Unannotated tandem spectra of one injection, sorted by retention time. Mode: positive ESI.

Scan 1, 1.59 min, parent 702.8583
peaks = [(175.034, 100), (176.037, 6), (204.063, 5), (327.079, 15), (473.104, 3), (479.122, 21), (480.128, 4)]

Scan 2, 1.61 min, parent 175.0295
peaks = [(101.002, 55), (104.047, 25), (105.045, 12), (109.037, 10), (109.075, 19), (110.081, 25), (115.054, 30), (116.987, 14), (117.069, 15), (118.096, 10), (127.050, 10), (128.060, 47), (129.043, 12), (129.067, 20), (130.065, 100), (131.068, 20), (133.054, 14), (146.066, 18), (146.096, 14), (149.122, 19), (157.076, 32), (159.076, 13)]

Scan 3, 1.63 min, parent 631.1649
peaks = [(175.034, 100), (176.038, 7), (327.079, 11), (479.124, 16), (480.126, 3)]

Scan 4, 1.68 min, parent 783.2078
peaks = [(175.034, 100), (176.038, 8), (327.079, 14), (479.124, 32), (480.129, 7)]

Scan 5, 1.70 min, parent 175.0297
peaks = [(95.059, 84), (101.005, 23), (103.053, 17), (108.045, 9), (109.075, 21), (110.083, 100), (111.085, 13), (115.052, 12), (117.055, 12), (119.064, 7), (123.091, 95), (124.098, 24), (127.059, 7), (127.098, 9), (128.062, 26), (129.066, 11), (130.064, 15), (132.045, 10), (136.074, 7), (149.096, 9), (171.095, 19), (175.034, 10)]

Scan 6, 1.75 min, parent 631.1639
peaks = [(175.034, 100), (176.037, 4), (327.080, 13), (479.123, 19), (480.126, 5)]

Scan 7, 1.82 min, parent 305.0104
peaks = [(102.928, 100), (110.070, 13), (120.081, 16), (120.940, 59), (128.070, 22), (128.962, 13), (130.935, 33), (130.961, 46), (132.101, 18), (134.921, 19), (134.956, 53), (136.074, 27), (144.077, 15), (145.060, 14), (151.086, 23), (174.954, 16), (175.034, 13), (176.966, 51), (178.086, 13), (192.962, 19), (195.091, 33), (202.956, 13)]

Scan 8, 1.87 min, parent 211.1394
peaks = [(95.059, 8), (98.059, 3), (110.082, 4), (121.075, 19), (122.084, 7), (123.091, 11), (135.092, 10), (136.099, 40), (137.103, 8), (143.060, 3), (151.122, 100), (152.126, 15), (165.138, 4), (169.077, 3), (186.103, 5), (193.134, 12)]

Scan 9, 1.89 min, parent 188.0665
peaks = [(95.047, 8), (96.078, 5), (98.059, 62), (102.053, 19), (103.053, 14), (104.052, 40), (115.054, 9), (116.048, 77), (117.054, 18), (118.064, 8), (128.048, 7), (129.045, 5), (130.065, 23), (132.081, 6), (133.031, 28), (136.077, 6), (143.070, 6), (144.044, 100), (144.081, 19), (145.047, 14), (150.056, 8), (162.055, 76)]

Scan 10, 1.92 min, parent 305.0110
peaks = [(102.929, 100), (114.054, 13), (120.079, 15), (120.940, 72), (128.069, 18), (128.106, 16), (130.064, 20), (130.935, 24), (130.960, 49), (134.027, 14), (134.095, 14), (134.919, 17), (134.956, 47), (136.075, 16), (144.990, 15), (163.002, 13), (174.952, 24), (176.967, 54), (192.961, 28), (195.092, 32), (202.957, 32), (285.087, 25)]

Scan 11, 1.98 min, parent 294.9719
peaks = [(102.929, 43), (110.069, 30), (115.053, 55), (118.032, 33), (128.050, 28), (130.064, 36), (130.086, 26), (130.958, 28), (136.061, 100), (151.085, 38), (152.106, 26), (161.022, 31), (163.000, 29), (165.101, 24), (173.070, 30), (174.054, 24), (180.942, 49), (191.084, 30), (192.094, 30), (193.100, 29), (220.088, 48), (221.092, 63)]

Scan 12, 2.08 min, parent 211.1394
peaks = [(95.059, 3), (121.075, 9), (122.083, 4), (123.091, 6), (135.091, 6), (136.099, 34), (151.122, 100), (152.126, 10), (165.138, 3), (193.133, 14)]

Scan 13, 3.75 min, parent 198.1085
peaks = [(96.044, 29), (98.059, 79), (105.068, 22), (106.063, 22), (107.010, 47), (107.047, 28), (121.076, 32), (123.114, 26), (124.111, 100), (124.966, 29), (132.069, 47), (134.006, 25), (135.045, 22), (135.091, 29), (136.098, 29), (138.091, 93), (152.107, 31), (153.063, 24), (154.075, 38), (156.104, 23), (169.133, 53), (180.101, 25)]

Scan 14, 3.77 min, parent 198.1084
peaks = [(96.042, 50), (98.059, 71), (104.052, 25), (106.991, 32), (107.048, 38), (107.083, 25), (108.080, 29), (112.074, 19), (114.971, 34), (115.053, 34), (121.076, 28), (122.096, 41), (124.110, 32), (135.091, 32), (137.106, 20), (138.091, 100), (151.125, 26), (152.106, 22), (153.067, 21), (154.072, 59), (156.102, 74), (169.133, 47)]

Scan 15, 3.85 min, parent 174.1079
peaks = [(95.058, 6), (97.066, 10), (101.058, 6), (103.052, 6), (104.051, 5), (115.052, 9), (116.003, 5), (116.049, 6), (117.004, 5), (117.070, 15), (118.065, 19), (128.059, 10), (128.107, 100), (129.069, 5), (129.108, 5), (130.066, 5), (131.110, 4), (132.043, 20), (132.101, 95), (133.101, 5), (134.104, 6), (163.005, 5)]

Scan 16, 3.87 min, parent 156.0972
peaks = [(95.047, 12), (99.985, 10), (103.053, 100), (104.056, 12), (105.044, 15), (107.048, 23), (108.003, 7), (110.058, 9), (111.059, 8), (113.964, 10), (115.054, 19), (117.055, 25), (117.933, 9), (119.073, 11), (121.073, 9), (124.044, 10), (128.061, 53), (130.065, 38), (131.047, 34), (131.071, 9), (138.038, 8), (143.073, 62)]

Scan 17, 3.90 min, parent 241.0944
peaks = [(96.043, 32), (96.080, 8), (98.059, 9), (106.064, 7), (110.059, 13), (111.043, 19), (112.051, 12), (112.075, 8), (113.059, 14), (120.080, 7), (124.076, 8), (128.070, 9), (129.054, 13), (134.096, 56), (138.091, 100), (139.094, 6), (146.063, 5), (152.106, 29), (180.102, 74), (181.107, 6), (185.107, 19), (198.112, 14)]

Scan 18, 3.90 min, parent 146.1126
peaks = [(95.047, 18), (96.062, 6), (103.053, 100), (104.055, 13), (105.042, 41), (106.960, 6), (114.023, 6), (116.047, 25), (117.055, 10), (118.903, 5), (124.077, 7), (124.992, 6), (125.026, 7), (128.046, 8), (128.106, 8), (130.995, 5), (131.048, 14), (133.072, 7), (135.917, 5), (141.021, 6), (143.116, 6), (144.079, 14)]

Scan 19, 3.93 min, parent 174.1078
peaks = [(97.063, 6), (128.061, 6), (128.106, 100), (129.109, 5), (130.065, 3), (132.102, 90), (133.104, 10)]

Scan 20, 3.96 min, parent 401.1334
peaks = [(110.096, 25), (128.106, 52), (129.054, 16), (129.101, 19), (130.086, 19), (131.974, 27), (140.107, 100), (141.968, 27), (156.010, 17), (156.101, 19), (182.027, 29), (182.119, 18), (183.033, 32), (184.041, 40), (200.036, 15), (239.175, 16), (241.064, 32), (243.077, 17), (269.127, 17), (309.125, 16), (311.142, 39), (313.121, 24)]

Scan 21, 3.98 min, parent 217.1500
peaks = [(97.990, 100), (103.020, 24), (105.032, 58), (112.021, 40), (113.028, 26), (116.047, 35), (117.052, 27), (118.063, 28), (120.082, 26), (128.051, 79), (130.064, 71), (133.074, 30), (140.107, 32), (144.080, 28), (154.033, 37), (166.055, 44), (168.068, 26), (168.083, 23), (170.052, 25), (170.096, 25), (191.083, 73), (200.070, 25)]

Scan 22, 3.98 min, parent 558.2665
peaks = [(166.054, 6), (168.070, 10), (212.059, 65), (213.063, 6), (230.069, 38), (231.072, 4), (248.081, 9), (272.080, 5), (290.091, 5), (297.149, 7), (315.159, 5), (343.153, 4), (385.165, 100), (386.168, 15), (403.176, 44), (404.178, 10), (405.179, 4)]

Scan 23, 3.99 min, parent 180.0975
peaks = [(97.967, 6), (97.990, 7), (115.053, 11), (116.050, 6), (117.056, 33), (119.061, 5), (120.080, 10), (121.010, 9), (121.074, 6), (122.097, 5), (132.044, 11), (133.075, 6), (135.091, 23), (136.075, 8), (136.119, 5), (148.021, 100), (149.024, 10), (154.070, 6), (163.044, 17), (163.087, 5), (165.037, 6), (178.134, 7)]

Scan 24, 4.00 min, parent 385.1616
peaks = [(97.990, 35), (120.080, 67), (128.106, 38), (132.063, 14), (132.098, 12), (134.955, 15), (138.053, 13), (158.081, 57), (161.105, 13), (166.054, 37), (166.086, 29), (168.070, 13), (169.064, 15), (183.149, 12), (184.067, 42), (186.084, 12), (191.980, 31), (211.144, 100), (212.061, 79), (213.073, 18), (230.070, 48), (270.117, 13)]

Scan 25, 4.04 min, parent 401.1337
peaks = [(116.070, 23), (128.107, 42), (130.085, 21), (131.975, 22), (132.101, 22), (140.106, 100), (141.969, 21), (147.112, 31), (182.026, 39), (183.034, 31), (184.042, 26), (199.053, 34), (200.038, 23), (202.051, 22), (222.081, 19), (226.103, 26), (241.064, 35), (243.082, 32), (259.073, 22), (261.087, 20), (311.142, 32), (313.120, 26)]

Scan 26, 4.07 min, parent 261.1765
peaks = [(112.037, 25), (116.069, 16), (117.036, 19), (117.056, 34), (120.043, 20), (120.079, 100), (128.107, 64), (129.103, 18), (130.008, 34), (130.064, 20), (132.100, 23), (145.076, 23), (146.116, 16), (148.019, 42), (149.027, 23), (150.055, 21), (163.045, 19), (168.082, 22), (174.094, 36), (191.087, 38), (196.131, 21), (217.099, 27)]

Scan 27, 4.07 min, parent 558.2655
peaks = [(116.070, 14), (132.100, 10), (168.067, 11), (179.071, 10), (195.077, 11), (206.078, 15), (212.060, 53), (230.070, 27), (248.078, 9), (254.082, 18), (285.127, 83), (287.107, 10), (298.073, 23), (298.145, 10), (303.119, 15), (307.126, 9), (368.174, 10), (385.164, 100), (386.168, 33), (387.069, 10), (403.177, 50), (404.176, 18)]

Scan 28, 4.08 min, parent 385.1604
peaks = [(95.059, 34), (110.069, 51), (120.079, 55), (126.056, 32), (132.064, 30), (133.059, 36), (133.085, 100), (136.973, 51), (141.970, 36), (158.083, 92), (166.086, 36), (170.060, 37), (183.150, 31), (191.978, 78), (193.134, 40), (197.102, 32), (211.146, 95), (212.059, 61), (214.084, 27), (230.071, 49), (283.129, 28), (339.197, 30)]

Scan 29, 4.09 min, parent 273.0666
peaks = [(110.058, 10), (122.059, 20), (136.075, 14), (138.090, 10), (146.060, 8), (147.091, 11), (160.076, 11), (164.071, 26), (165.103, 26), (170.064, 32), (175.087, 76), (176.090, 21), (177.103, 13), (192.066, 15), (193.097, 39), (194.100, 8), (209.108, 21), (210.076, 11), (212.074, 33), (221.092, 100), (222.095, 26), (255.114, 10)]

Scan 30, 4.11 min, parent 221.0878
peaks = [(112.021, 7), (113.029, 13), (120.080, 15), (124.039, 17), (128.053, 22), (130.064, 10), (134.954, 8), (136.075, 9), (137.107, 18), (146.059, 17), (147.090, 10), (154.031, 8), (160.077, 17), (164.092, 6), (165.102, 25), (175.087, 100), (176.090, 9), (177.103, 14), (191.085, 15), (192.065, 17), (193.098, 37), (203.082, 16)]

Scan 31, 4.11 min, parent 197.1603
peaks = [(108.067, 6), (111.054, 66), (111.091, 12), (112.061, 46), (116.105, 9), (121.076, 15), (122.083, 26), (123.091, 27), (124.111, 7), (126.077, 6), (135.090, 7), (137.071, 6), (138.077, 6), (139.086, 14), (141.102, 100), (142.106, 10), (149.106, 51), (150.108, 9), (153.102, 17), (154.075, 8), (167.117, 41), (168.124, 29)]

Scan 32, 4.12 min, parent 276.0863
peaks = [(100.037, 25), (103.053, 21), (104.051, 15), (110.059, 28), (111.043, 17), (118.051, 21), (122.059, 62), (129.055, 13), (133.031, 15), (136.075, 36), (138.091, 20), (164.070, 83), (170.063, 100), (182.082, 29), (191.085, 16), (192.066, 16), (192.093, 26), (209.107, 46), (210.076, 47), (212.074, 91), (220.088, 26), (230.085, 22)]

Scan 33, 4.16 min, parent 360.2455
peaks = [(97.063, 6), (104.052, 11), (112.075, 4), (128.070, 6), (129.102, 17), (130.085, 54), (131.086, 4), (136.061, 10), (139.087, 3), (147.112, 67), (151.083, 4), (168.138, 10), (177.100, 7), (186.149, 100), (187.153, 10), (204.126, 7), (214.144, 8), (215.083, 4), (220.089, 4), (223.109, 6), (246.179, 6), (360.249, 20)]

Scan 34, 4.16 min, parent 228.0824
peaks = [(97.968, 30), (97.989, 32), (98.094, 41), (100.037, 42), (101.020, 38), (103.053, 53), (107.073, 29), (109.074, 58), (120.079, 48), (121.064, 33), (122.092, 30), (125.068, 48), (128.055, 38), (129.069, 26), (130.065, 27), (133.075, 28), (135.025, 46), (135.092, 100), (138.091, 29), (177.099, 42), (179.118, 66), (181.097, 51)]

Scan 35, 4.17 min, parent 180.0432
peaks = [(95.067, 9), (97.967, 24), (97.990, 17), (101.001, 26), (104.050, 13), (106.063, 9), (107.059, 42), (109.072, 11), (115.053, 18), (117.056, 55), (120.066, 48), (121.075, 49), (122.083, 41), (133.038, 9), (133.075, 9), (135.091, 65), (136.098, 46), (148.021, 100), (149.024, 11), (163.046, 21), (163.088, 12), (163.124, 8)]

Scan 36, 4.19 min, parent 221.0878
peaks = [(96.043, 9), (103.052, 11), (120.080, 14), (124.039, 10), (130.065, 10), (132.080, 8), (135.026, 9), (135.090, 8), (137.107, 11), (138.089, 8), (146.059, 9), (147.091, 17), (149.106, 8), (160.075, 13), (165.101, 33), (175.087, 100), (176.090, 10), (177.102, 13), (192.065, 14), (193.097, 40), (194.099, 7), (203.082, 14)]

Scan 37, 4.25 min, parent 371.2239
peaks = [(95.058, 14), (114.053, 13), (116.069, 53), (122.068, 11), (128.081, 8), (130.064, 10), (133.084, 11), (139.086, 13), (146.028, 10), (157.078, 9), (159.014, 20), (169.044, 11), (173.104, 12), (177.056, 8), (177.112, 10), (181.043, 17), (191.115, 100), (192.117, 14), (221.095, 14), (223.060, 12), (228.082, 19), (331.132, 11)]

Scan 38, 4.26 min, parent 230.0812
peaks = [(100.038, 10), (101.022, 5), (105.069, 4), (107.059, 6), (109.075, 26), (121.076, 11), (122.083, 29), (123.091, 12), (125.070, 4), (135.091, 100), (136.096, 9), (170.065, 3), (170.086, 6), (183.094, 31), (184.098, 4)]

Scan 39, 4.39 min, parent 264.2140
peaks = [(100.074, 6), (114.090, 100), (115.094, 7), (117.037, 8), (118.065, 16), (132.045, 9), (142.086, 48), (150.129, 12), (164.070, 5), (176.052, 11), (185.165, 24), (196.135, 6), (202.191, 16), (204.048, 7), (213.161, 30), (217.075, 11), (220.040, 7), (220.090, 5), (221.091, 20), (222.057, 21), (245.129, 10), (262.097, 58)]

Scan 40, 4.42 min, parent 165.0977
peaks = [(97.989, 12), (99.999, 10), (103.053, 79), (104.056, 14), (104.994, 10), (105.047, 13), (108.067, 13), (108.951, 11), (109.996, 11), (115.054, 23), (120.080, 100), (121.074, 19), (123.003, 12), (127.037, 11), (131.068, 11), (133.049, 11), (137.106, 13), (138.089, 10), (151.122, 10), (159.012, 16), (160.083, 10), (165.101, 20)]

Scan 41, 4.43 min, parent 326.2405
peaks = [(110.095, 34), (120.080, 41), (124.039, 65), (128.106, 32), (139.086, 46), (142.121, 52), (146.060, 45), (150.091, 39), (151.084, 57), (152.945, 100), (159.092, 33), (161.107, 35), (165.102, 70), (170.097, 42), (170.117, 44), (188.070, 46), (195.075, 47), (198.091, 46), (199.088, 32), (265.134, 36), (267.149, 35), (311.140, 50)]

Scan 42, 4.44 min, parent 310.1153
peaks = [(139.086, 5), (144.044, 19), (165.066, 100), (166.069, 9), (183.076, 20)]

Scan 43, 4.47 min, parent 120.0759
peaks = [(95.047, 14), (102.047, 4), (103.053, 100), (104.056, 9), (105.044, 23), (115.054, 3), (118.063, 17), (120.079, 29)]

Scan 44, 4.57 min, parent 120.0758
peaks = [(95.049, 8), (102.046, 3), (103.053, 100), (104.055, 10), (105.043, 16), (118.064, 5)]

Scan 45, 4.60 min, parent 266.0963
peaks = [(97.990, 7), (98.006, 9), (101.021, 8), (103.054, 16), (118.064, 22), (120.080, 100), (130.063, 6), (147.091, 6), (148.074, 8), (160.075, 7), (165.102, 7), (166.087, 7), (175.086, 32), (176.055, 15), (192.065, 6), (193.098, 10), (202.054, 7), (202.088, 7), (204.065, 12), (221.093, 42), (222.059, 12), (222.096, 6)]

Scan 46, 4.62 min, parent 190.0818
peaks = [(103.053, 41), (104.057, 3), (105.043, 5), (118.064, 4), (120.080, 100), (121.083, 5), (127.052, 3), (133.076, 6), (135.045, 5), (135.091, 11), (136.099, 4), (144.079, 4), (149.107, 13), (150.114, 4), (177.104, 3)]

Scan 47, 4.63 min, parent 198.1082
peaks = [(98.061, 24), (100.076, 10), (107.059, 9), (108.067, 12), (108.080, 10), (109.074, 8), (120.078, 11), (121.075, 13), (122.083, 7), (124.110, 9), (133.076, 31), (134.087, 13), (135.091, 100), (136.097, 26), (137.072, 11), (149.108, 61), (150.114, 33), (154.073, 16), (155.073, 11), (177.105, 13), (195.114, 17), (196.115, 9)]

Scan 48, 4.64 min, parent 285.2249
peaks = [(114.090, 39), (120.080, 26), (121.083, 3), (139.086, 7), (142.086, 24), (162.092, 10), (166.086, 15), (175.087, 5), (185.165, 7), (193.097, 8), (208.097, 5), (213.160, 9), (221.092, 100), (222.095, 12), (227.186, 5), (244.213, 21), (245.216, 3), (269.096, 6)]

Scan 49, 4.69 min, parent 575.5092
peaks = [(151.085, 12), (159.075, 11), (159.092, 25), (187.073, 10), (243.135, 16), (254.085, 11), (298.072, 94), (299.075, 14), (299.139, 22), (300.099, 12), (300.144, 11), (317.114, 29), (334.140, 100), (335.143, 14), (369.148, 10), (370.139, 12), (427.161, 9), (429.207, 10), (443.109, 11), (478.205, 12), (572.328, 11), (572.370, 12)]

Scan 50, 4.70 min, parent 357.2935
peaks = [(103.053, 27), (116.069, 25), (120.079, 100), (124.076, 38), (128.069, 36), (129.101, 20), (130.063, 62), (130.085, 21), (151.088, 40), (162.090, 21), (165.103, 24), (170.059, 25), (180.063, 29), (213.108, 23), (220.090, 41), (221.097, 25), (239.140, 26), (267.147, 23), (273.124, 22), (295.142, 23), (300.136, 22), (341.152, 39)]

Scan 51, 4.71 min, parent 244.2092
peaks = [(96.043, 13), (97.064, 15), (102.091, 19), (105.035, 15), (115.053, 38), (118.064, 24), (120.081, 47), (121.074, 12), (123.005, 15), (127.053, 17), (128.049, 12), (135.094, 12), (142.065, 13), (152.049, 42), (154.065, 23), (155.061, 12), (170.059, 20), (180.046, 34), (180.101, 14), (198.055, 100), (199.036, 16), (199.061, 16)]

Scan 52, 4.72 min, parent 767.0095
peaks = [(134.026, 29), (187.071, 22), (197.129, 25), (286.174, 35), (288.119, 41), (318.110, 26), (360.210, 22), (376.100, 24), (386.159, 22), (405.226, 28), (407.167, 28), (416.134, 28), (450.184, 100), (451.190, 48), (452.199, 21), (509.106, 23), (519.157, 23), (526.101, 22), (537.187, 22), (542.096, 25), (763.649, 23), (767.011, 56)]

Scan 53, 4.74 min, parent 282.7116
peaks = [(95.059, 5), (100.111, 10), (112.086, 11), (114.090, 52), (120.080, 8), (128.107, 11), (130.065, 100), (131.068, 10), (132.080, 5), (142.085, 34), (156.101, 9), (185.165, 5), (192.093, 7), (203.086, 5), (205.101, 7), (213.161, 10), (220.088, 31), (221.092, 16), (235.110, 8), (239.187, 6), (263.174, 4), (266.128, 7)]

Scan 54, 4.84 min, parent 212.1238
peaks = [(95.056, 5), (96.043, 62), (97.047, 5), (98.059, 29), (102.090, 14), (103.053, 16), (108.079, 17), (111.090, 6), (114.090, 9), (120.080, 27), (121.083, 27), (122.085, 5), (133.077, 8), (135.094, 7), (136.075, 5), (149.105, 6), (152.107, 100), (153.108, 11), (154.074, 6), (165.102, 17), (167.087, 6), (183.152, 5)]

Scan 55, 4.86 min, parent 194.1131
peaks = [(96.044, 34), (98.059, 55), (103.053, 27), (107.010, 33), (107.050, 62), (115.053, 45), (117.054, 30), (118.064, 38), (121.075, 73), (123.004, 32), (124.112, 42), (132.077, 38), (134.095, 37), (135.044, 69), (135.092, 38), (136.076, 29), (136.097, 63), (146.062, 29), (147.091, 28), (149.107, 100), (150.113, 41), (169.132, 36)]

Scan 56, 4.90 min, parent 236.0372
peaks = [(95.085, 6), (100.111, 8), (103.020, 29), (104.053, 5), (105.068, 7), (120.046, 11), (120.080, 13), (121.083, 5), (126.054, 7), (137.023, 29), (144.044, 6), (160.043, 5), (174.057, 33), (188.110, 100), (189.113, 13), (190.158, 9), (191.117, 10), (192.064, 11), (200.075, 8), (208.046, 17), (216.107, 8), (234.098, 5)]

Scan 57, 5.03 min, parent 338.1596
peaks = [(98.058, 30), (101.041, 61), (101.949, 38), (114.089, 47), (118.063, 30), (120.080, 39), (127.056, 45), (129.055, 32), (130.065, 69), (130.085, 52), (134.956, 100), (147.112, 34), (154.048, 27), (161.047, 68), (162.054, 29), (189.041, 93), (195.093, 37), (210.054, 33), (243.099, 43), (258.129, 37), (272.114, 29), (335.152, 61)]

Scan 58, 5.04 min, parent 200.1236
peaks = [(96.962, 18), (98.060, 100), (100.075, 31), (103.052, 21), (108.041, 17), (110.096, 19), (112.110, 46), (117.055, 18), (124.076, 22), (124.111, 34), (125.111, 18), (128.002, 22), (128.950, 31), (130.066, 52), (132.080, 29), (133.028, 18), (145.051, 21), (148.040, 18), (154.071, 68), (155.062, 46), (169.134, 35), (197.128, 40)]

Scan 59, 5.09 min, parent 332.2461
peaks = [(95.059, 7), (112.086, 37), (114.090, 79), (115.094, 6), (142.086, 100), (143.089, 8), (150.129, 5), (185.165, 17), (196.133, 16), (213.160, 36), (214.163, 5), (220.168, 15), (225.171, 28), (226.174, 5), (227.176, 10), (255.170, 7), (276.710, 8), (326.244, 45), (327.247, 8), (332.250, 6)]

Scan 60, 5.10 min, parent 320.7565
peaks = [(114.090, 82), (115.093, 7), (142.085, 78), (143.089, 4), (150.130, 51), (164.128, 7), (185.165, 40), (186.168, 6), (196.133, 50), (197.136, 6), (202.191, 69), (203.194, 6), (206.171, 4), (213.160, 61), (214.163, 8), (220.168, 100), (227.176, 6), (245.186, 6), (255.172, 6), (276.710, 31), (277.213, 13), (320.761, 5)]

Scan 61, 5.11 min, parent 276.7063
peaks = [(100.111, 7), (128.105, 8), (138.092, 14), (160.112, 32), (161.117, 6), (166.086, 17), (179.082, 5), (191.086, 9), (192.092, 41), (197.129, 5), (203.085, 12), (203.116, 5), (204.092, 7), (205.102, 14), (206.117, 35), (207.120, 13), (220.088, 100), (220.144, 9), (231.113, 6), (235.112, 12), (256.134, 10), (273.163, 14)]

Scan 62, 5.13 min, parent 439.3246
peaks = [(106.064, 8), (108.080, 5), (116.106, 25), (123.092, 9), (124.075, 5), (130.050, 13), (132.065, 33), (139.097, 10), (140.070, 87), (141.072, 4), (151.086, 37), (152.070, 100), (153.073, 8), (166.051, 4), (169.098, 5), (183.076, 9), (195.076, 24), (212.102, 6), (267.171, 13), (293.150, 15), (314.136, 17), (326.135, 10)]

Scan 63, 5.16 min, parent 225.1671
peaks = [(121.028, 100), (121.075, 4), (122.031, 12), (122.083, 4), (133.075, 11), (134.083, 5), (161.071, 3), (162.078, 5), (176.071, 12), (222.077, 5)]

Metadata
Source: Photorhabdus or Xenorhabdus
Acquired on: impact
Preparation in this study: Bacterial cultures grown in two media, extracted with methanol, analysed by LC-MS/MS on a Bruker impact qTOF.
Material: bacterial culture extract
Extract: methanol
Method: Bruker impact qTOF LC-MS/MS
Data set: PhotoXeno Thai screen
Repository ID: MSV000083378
